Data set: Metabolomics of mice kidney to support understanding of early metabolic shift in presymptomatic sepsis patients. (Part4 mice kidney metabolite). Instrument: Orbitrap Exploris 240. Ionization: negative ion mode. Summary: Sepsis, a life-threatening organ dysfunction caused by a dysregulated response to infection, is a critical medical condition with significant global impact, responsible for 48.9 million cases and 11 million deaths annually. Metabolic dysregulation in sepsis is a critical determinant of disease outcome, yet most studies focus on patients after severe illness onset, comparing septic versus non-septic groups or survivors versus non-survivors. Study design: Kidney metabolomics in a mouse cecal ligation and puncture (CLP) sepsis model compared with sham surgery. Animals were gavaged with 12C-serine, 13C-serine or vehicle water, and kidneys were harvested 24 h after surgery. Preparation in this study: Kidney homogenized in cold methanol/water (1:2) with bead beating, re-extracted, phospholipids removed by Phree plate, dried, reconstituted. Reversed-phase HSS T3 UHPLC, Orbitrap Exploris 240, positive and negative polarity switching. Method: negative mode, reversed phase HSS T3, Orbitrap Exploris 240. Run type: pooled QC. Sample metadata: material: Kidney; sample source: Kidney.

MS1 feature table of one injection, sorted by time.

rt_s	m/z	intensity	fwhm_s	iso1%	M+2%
402	627.295	1.1e5	3	-	-
402	419.121	1.0e5	3	-	-
402	389.186	7.7e4	3	-	-
403	428.251	1.6e5	3	-	-
403	334.123	1.4e5	3	-	-
403	202.108	1.3e5	3	-	-
403	747.332	1.0e5	3	-	-
403	452.182	9.2e4	3	-	-
403	445.267	9.0e4	3	-	-
403	542.244	6.9e4	6	-	-
403	321.156	6.4e4	5	-	-
403	404.192	3.3e5	3	-	-
403	121.029	2.9e5	3	-	-
403	676.295	2.1e5	3	-	-
403	521.335	1.4e5	3	-	-
403	392.183	1.2e5	3	-	-
403	830.442	8.7e4	3	-	-
403	363.166	6.3e4	3	-	-
403	228.124	5.4e4	5	-	-
404	405.251	3.7e5	3	22	-
404	371.230	2.7e5	3	19	-
404	518.335	2.2e5	3	-	-
404	797.416	1.6e5	4	36	-
404	225.008	1.1e5	8	-	-
404	529.213	9.8e4	5	-	-
404	685.390	9.1e4	3	-	-
404	589.795	8.3e4	3	-	-
404	131.071	7.1e4	3	-	-
404	549.284	6.8e4	5	-	-
405	259.130	3.9e5	3	-	-
405	334.177	2.6e5	3	21	-
405	604.297	2.5e5	3	32	-
405	350.172	2.2e5	3	-	-
405	526.281	1.7e5	3	-	-
405	536.309	1.5e5	3	-	-
405	553.300	1.4e5	3	-	-
405	486.257	1.1e5	3	-	-
405	207.012	9.8e4	3	-	-
405	384.156	8.3e4	3	-	-
405	490.303	6.9e4	3	-	-
405	448.170	6.4e4	12	-	-
405	397.246	5.4e4	3	-	-
405	492.197	3.4e5	3	24	-
405	414.180	2.7e5	3	-	-
405	215.093	2.5e5	3	-	-
405	424.209	1.7e5	3	23	-
405	656.366	1.5e5	3	-	-
405	357.128	1.4e5	3	-	-
405	598.300	1.4e5	2	-	-
405	320.162	1.1e5	3	-	-
405	441.199	9.6e4	3	-	-
405	416.177	9.4e4	3	-	-
405	378.203	9.2e4	3	-	-
405	403.200	8.9e4	4	-	-
405	112.988	8.2e4	5	-	-
405	452.238	7.8e4	3	-	-
405	641.312	7.4e4	3	-	-
405	374.222	7.4e4	3	-	-
405	570.274	7.0e4	4	-	-
405	592.372	6.9e4	2	-	-
405	517.194	6.6e4	5	-	-
405	158.082	6.2e4	7	-	-
405	490.184	5.2e4	3	-	-
406	412.049	3.7e5	3	21	-
406	521.299	1.8e5	4	-	-
406	447.148	1.7e5	3	-	-
406	377.080	1.6e5	3	-	-
406	345.143	1.6e5	3	-	-
406	367.052	1.1e5	3	-	-
406	379.161	1.0e5	3	-	-
406	168.989	1.0e5	3	-	-
406	418.084	6.8e4	3	-	-
406	403.028	6.2e4	4	-	-
406	362.133	5.4e4	3	-	-
407	628.245	3.9e5	3	25	-
407	550.229	3.4e5	3	20	35
407	677.425	2.6e5	3	36	-
407	415.220	2.5e5	3	21	-
407	560.258	2.2e5	3	-	-
407	533.223	2.0e5	3	25	-
407	577.248	1.7e5	3	-	-
407	159.066	1.6e5	5	-	-
407	357.149	1.5e5	3	-	-
407	846.378	1.2e5	3	89	-
407	372.214	1.2e5	3	-	-
407	455.207	1.0e5	3	-	-
407	500.237	1.0e5	3	-	-
407	115.076	1.0e5	3	-	-
407	573.235	9.5e4	3	-	-
407	474.186	7.3e4	4	-	-
407	419.230	6.3e4	3	-	-
407	762.396	3.6e5	3	68	-
407	549.217	2.6e5	3	-	-
407	528.316	2.0e5	3	-	-
407	471.202	1.6e5	4	-	-
407	485.187	1.3e5	3	-	-
407	457.267	1.2e5	3	-	-
407	498.221	1.1e5	3	-	-
407	321.095	9.8e4	3	-	-
407	692.374	8.9e4	4	45	-
407	835.469	8.4e4	3	-	-
407	407.170	8.3e4	3	-	-
407	482.226	8.1e4	3	-	-
407	465.236	8.0e4	3	-	-
407	417.199	7.2e4	3	-	-
407	473.199	5.6e4	3	-	-
407	780.888	5.4e4	3	103	-
408	428.165	2.1e5	3	-	-
408	458.244	1.9e5	3	-	-
408	344.219	1.6e5	3	-	-
408	540.771	1.2e5	3	-	-
408	496.314	1.1e5	3	-	-
408	506.212	9.1e4	3	-	-
408	179.035	5.3e4	3	-	-
409	728.493	3.6e5	3	-	-
409	391.220	3.4e5	3	-	-
409	392.219	2.4e5	4	22	21
409	461.089	1.7e5	3	-	-
409	483.240	1.7e5	3	-	-
409	366.197	1.7e5	3	-	-
409	465.185	1.5e5	3	-	-
409	798.913	1.1e5	3	-	-
409	942.507	1.0e5	3	-	-
409	396.211	8.7e4	3	-	-
409	464.200	8.3e4	3	-	-
409	416.091	6.4e4	3	-	-
409	390.171	6.3e4	4	-	-
409	491.288	1.9e5	3	-	-
409	516.267	1.6e5	3	-	-
409	499.289	1.6e5	3	-	-
409	544.263	1.4e5	3	-	-
409	670.342	1.1e5	3	-	-
409	430.159	9.9e4	3	-	-
409	749.363	9.4e4	3	-	-
409	407.206	7.4e4	6	-	-
409	837.458	6.9e4	3	-	-
410	428.201	1.8e5	3	-	-
410	171.103	1.5e5	4	-	-
410	594.330	1.0e5	3	-	-
410	236.979	8.3e4	5	-	-
410	557.294	7.8e4	3	-	-
411	663.409	3.2e5	3	-	-
411	570.326	3.1e5	3	-	-
411	391.149	3.0e5	5	15	-
411	545.226	2.7e5	3	19	-
411	606.304	2.4e5	3	30	42
411	684.319	2.4e5	3	28	-
411	592.372	2.3e5	3	-	-
411	377.081	2.3e5	5	-	-
411	204.070	2.1e5	3	-	-
411	345.143	2.0e5	5	-	-
411	467.210	1.8e5	3	21	31
411	633.321	1.7e5	3	-	-
411	472.267	1.6e5	3	-	-
411	709.396	1.5e5	3	-	-
411	964.512	1.4e5	2	94	-
411	654.236	1.3e5	3	26	-
411	477.239	1.2e5	3	-	-
411	431.233	1.2e5	3	-	-
411	543.316	1.1e5	3	-	-
411	313.132	1.1e5	3	-	-
411	494.231	1.0e5	3	-	-
411	616.333	9.6e4	3	-	-
411	402.020	9.4e4	5	-	-
411	247.119	9.3e4	3	-	-
411	387.225	9.3e4	2	-	-
411	735.418	9.0e4	5	-	-
411	693.420	8.6e4	3	50	-
411	379.081	8.4e4	5	-	-
411	579.292	8.1e4	2	-	-
411	418.083	8.1e4	4	-	-
411	629.309	8.0e4	3	-	-
411	423.219	7.7e4	3	-	-
411	445.068	7.7e4	5	-	-
411	644.207	7.6e4	3	67	-
411	657.308	6.8e4	2	-	-
411	513.304	6.5e4	5	-	-
411	903.496	6.4e4	3	-	-
411	472.228	6.0e4	7	-	-
411	420.083	5.8e4	4	-	-
411	406.084	5.6e4	3	-	-
411	403.028	5.5e4	4	-	-
411	523.011	5.3e4	3	-	-
411	376.073	5.3e4	3	-	-
411	421.223	2.9e5	3	-	-
411	474.239	2.9e5	3	-	-
411	385.246	2.3e5	3	-	-
411	529.249	1.8e5	5	-	-
411	431.251	1.8e5	3	-	-
411	542.245	1.7e5	3	-	-
411	578.356	1.7e5	3	-	-
411	448.241	1.6e5	3	-	-
411	230.140	1.5e5	3	-	-
411	646.349	1.3e5	3	48	-
411	428.252	9.7e4	4	-	-
411	440.219	9.2e4	3	-	-
411	491.248	8.1e4	5	-	-
412	529.281	2.8e5	3	34	-
412	415.256	2.4e5	3	26	-
412	462.186	1.4e5	3	-	-
